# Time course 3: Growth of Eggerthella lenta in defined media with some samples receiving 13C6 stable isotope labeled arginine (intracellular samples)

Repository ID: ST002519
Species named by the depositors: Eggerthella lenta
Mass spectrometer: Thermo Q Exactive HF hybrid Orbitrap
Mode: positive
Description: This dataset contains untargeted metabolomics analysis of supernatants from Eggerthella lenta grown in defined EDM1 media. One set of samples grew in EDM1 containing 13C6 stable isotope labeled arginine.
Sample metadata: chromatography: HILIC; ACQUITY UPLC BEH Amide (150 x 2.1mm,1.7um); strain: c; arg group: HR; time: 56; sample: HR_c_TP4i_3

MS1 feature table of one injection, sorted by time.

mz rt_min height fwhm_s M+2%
456.066 8.20 9.8e4 4 -
202.106 8.20 9.4e4 3 -
293.944 8.20 5.1e4 9 -
282.976 8.20 4.1e4 4 -
292.035 8.20 3.9e4 5 -
180.125 8.20 5.6e5 3 -
175.119 8.20 4.9e5 5 -
60.045 8.20 3.3e5 4 -
293.043 8.20 3.0e5 4 -
70.065 8.20 2.9e5 9 -
84.045 8.20 2.7e5 4 -
249.017 8.20 1.9e5 4 -
121.063 8.20 1.7e5 3 -
411.094 8.20 1.5e5 3 -
204.991 8.20 1.3e5 5 -
333.149 8.20 9.2e4 4 -
433.076 8.20 7.8e4 4 -
133.097 8.20 7.8e4 4 -
163.054 8.20 7.4e4 4 -
607.061 8.20 5.8e4 4 -
116.107 8.20 5.8e4 18 -
540.331 8.20 5.2e4 8 -
391.020 8.20 5.0e4 4 -
103.053 8.20 4.8e4 6 -
304.958 8.20 4.7e4 6 -
156.077 8.20 4.4e4 5 -
200.164 8.20 4.4e4 45 -
217.119 8.20 4.3e4 2 -
248.010 8.20 4.1e4 2 -
87.092 8.21 5.2e5 14 -
133.105 8.21 3.1e5 12 -
203.114 8.21 2.5e5 3 -
75.100 8.21 1.7e5 21 -
114.066 8.21 1.7e5 18 -
305.070 8.21 9.5e4 5 -
182.082 8.21 6.1e4 5 -
585.080 8.21 5.9e4 4 -
208.131 8.21 5.0e4 3 -
106.050 8.21 3.7e4 11 -
173.092 8.23 8.3e4 4 -
184.072 8.23 6.5e4 4 -
195.123 8.23 4.4e4 11 -
181.139 8.23 4.0e4 5 -
215.011 8.23 3.7e4 9 -
214.064 8.24 1.3e5 13 -
238.124 8.25 9.7e4 9 -
214.123 8.25 8.6e4 14 -
233.107 8.25 4.5e4 7 -
209.962 8.26 4.2e4 3 -
241.972 8.27 1.1e5 7 -
214.048 8.27 6.7e4 2 -
159.027 8.27 4.2e4 6 -
215.035 8.27 3.6e4 21 -
90.055 8.28 4.6e5 32 -
102.055 8.28 4.1e5 5 -
88.076 8.28 1.8e5 3 -
161.092 8.28 1.6e5 3 -
196.184 8.28 7.2e4 10 -
60.045 8.29 3.0e5 6 -
140.144 8.29 1.0e5 3 -
200.074 8.29 4.8e4 17 -
263.955 8.29 4.5e4 11 -
214.032 8.30 2.9e5 13 -
132.105 8.30 6.7e4 10 -
198.195 8.30 6.6e4 11 -
139.050 8.30 5.3e4 11 -
78.042 8.30 5.0e4 9 -
606.873 8.30 3.8e4 20 -
99.055 8.30 3.7e4 42 -
195.400 8.30 3.6e4 3 -
95.049 8.31 2.3e5 3 -
214.150 8.31 2.0e5 5 -
88.076 8.31 1.7e5 4 -
119.086 8.31 7.1e4 22 -
196.120 8.31 6.3e4 12 -
274.274 8.31 4.2e4 10 -
102.128 8.32 1.3e5 6 -
214.060 8.32 1.3e5 3 -
223.151 8.32 1.1e5 3 -
76.039 8.32 9.7e4 4 -
214.050 8.32 7.7e4 17 -
217.098 8.32 7.0e4 59 -
213.968 8.32 4.8e4 22 -
197.947 8.32 4.7e4 3 -
120.003 8.32 4.4e4 3 -
650.899 8.32 3.9e4 27 -
214.054 8.33 6.6e4 10 -
175.108 8.34 7.7e4 4 -
92.037 8.35 1.9e5 18 -
214.978 8.35 8.6e4 27 -
118.067 8.35 6.0e4 17 -
247.129 8.35 5.2e4 3 -
650.398 8.35 5.0e4 16 -
95.049 8.36 2.4e5 6 -
213.868 8.36 3.8e4 8 -
196.180 8.37 1.7e5 9 -
214.028 8.37 1.4e5 3 -
215.105 8.37 1.0e5 4 -
219.048 8.37 6.2e4 35 -
226.951 8.37 3.6e4 3 -
214.035 8.40 1.9e5 10 -
214.211 8.41 4.4e4 11 -
180.990 8.41 3.7e4 54 -
60.045 8.41 3.4e5 4 -
319.114 8.41 1.3e5 2 -
199.975 8.41 5.8e4 19 -
320.118 8.41 5.5e4 3 -
88.076 8.43 1.9e5 8 -
341.096 8.43 6.0e4 2 -
343.212 8.43 3.9e4 57 -
277.911 8.44 6.1e4 16 -
157.084 8.45 5.8e4 20 -
214.029 8.45 2.2e5 6 -
61.040 8.45 1.2e5 55 -
164.930 8.45 6.4e4 7 -
214.042 8.45 5.5e4 23 -
158.021 8.45 4.4e4 13 -
287.889 8.45 4.0e4 17 -
113.964 8.47 9.8e4 33 -
128.071 8.47 9.4e4 33 -
107.967 8.47 7.8e4 16 -
140.962 8.47 4.8e4 5 -
158.024 8.48 1.3e5 8 -
213.207 8.48 9.2e4 25 -
304.895 8.48 5.8e4 13 -
218.153 8.48 5.1e4 39 -
274.275 8.48 4.2e4 6 -
200.075 8.48 4.1e4 13 -
220.892 8.48 3.9e4 10 -
215.077 8.48 3.8e4 11 -
150.128 8.48 3.7e4 9 -
223.988 8.49 8.6e4 51 -
197.168 8.49 7.9e4 22 -
90.977 8.49 6.8e4 15 -
209.946 8.49 4.8e4 14 -
115.087 8.50 5.8e5 13 -
166.053 8.50 3.1e5 4 -
70.065 8.50 1.8e5 4 -
214.058 8.50 8.6e4 9 -
100.039 8.50 7.1e4 108 -
188.035 8.50 5.0e4 6 -
195.123 8.50 4.8e4 10 -
132.108 8.50 4.2e4 6 -
121.966 8.50 4.2e4 21 -
193.930 8.50 3.9e4 14 -
118.070 8.50 3.9e4 22 -
196.180 8.51 1.6e5 7 -
214.126 8.51 6.2e4 6 -
494.812 8.52 4.8e5 3 -
60.045 8.52 3.2e5 5 -
218.125 8.53 4.5e5 3 -
225.148 8.53 1.3e5 3 -
101.071 8.53 9.8e4 5 -
74.099 8.53 5.5e4 4 -
87.092 8.54 5.0e5 16 -
95.049 8.54 2.8e5 9 -
196.160 8.54 2.2e5 26 -
191.041 8.54 1.9e5 4 -
268.983 8.54 1.0e5 3 -
242.023 8.54 9.2e4 3 -
215.081 8.54 8.6e4 5 -
140.996 8.54 8.1e4 56 -
192.044 8.54 6.9e4 4 -
606.371 8.54 6.4e4 6 -
628.384 8.54 5.3e4 12 -
139.963 8.54 5.2e4 9 -
214.033 8.55 3.1e5 12 -
198.177 8.55 2.5e5 10 -
196.161 8.55 2.4e5 10 -
214.143 8.55 1.1e5 4 -
214.053 8.55 9.3e4 4 -
672.411 8.55 3.7e4 25 -
70.065 8.57 2.2e5 8 -
88.076 8.57 2.1e5 9 -
88.039 8.57 1.1e5 2 -
196.156 8.57 7.3e4 14 -
150.014 8.57 2.7e5 8 -
251.175 8.57 2.6e5 4 -
214.067 8.57 2.0e5 10 -
205.975 8.57 1.6e5 8 -
196.187 8.57 5.2e4 7 -
258.110 8.58 2.8e5 4 -
170.062 8.58 1.7e5 6 -
198.124 8.58 4.6e4 15 -
151.048 8.58 4.0e4 6 -
265.012 8.59 4.0e5 4 -
286.994 8.59 2.8e5 5 -
369.047 8.59 1.6e5 3 -
346.010 8.59 1.6e5 6 -
370.055 8.59 1.0e5 4 -
391.029 8.59 1.0e5 4 -
372.056 8.59 1.0e5 3 -
156.077 8.59 8.8e4 4 -
392.037 8.59 8.1e4 4 -
159.077 8.59 7.8e4 4 -
414.019 8.59 7.3e4 4 -
279.928 8.59 6.9e4 6 -
451.053 8.59 6.6e4 3 -
182.093 8.59 6.3e4 4 -
556.095 8.59 6.0e4 3 -
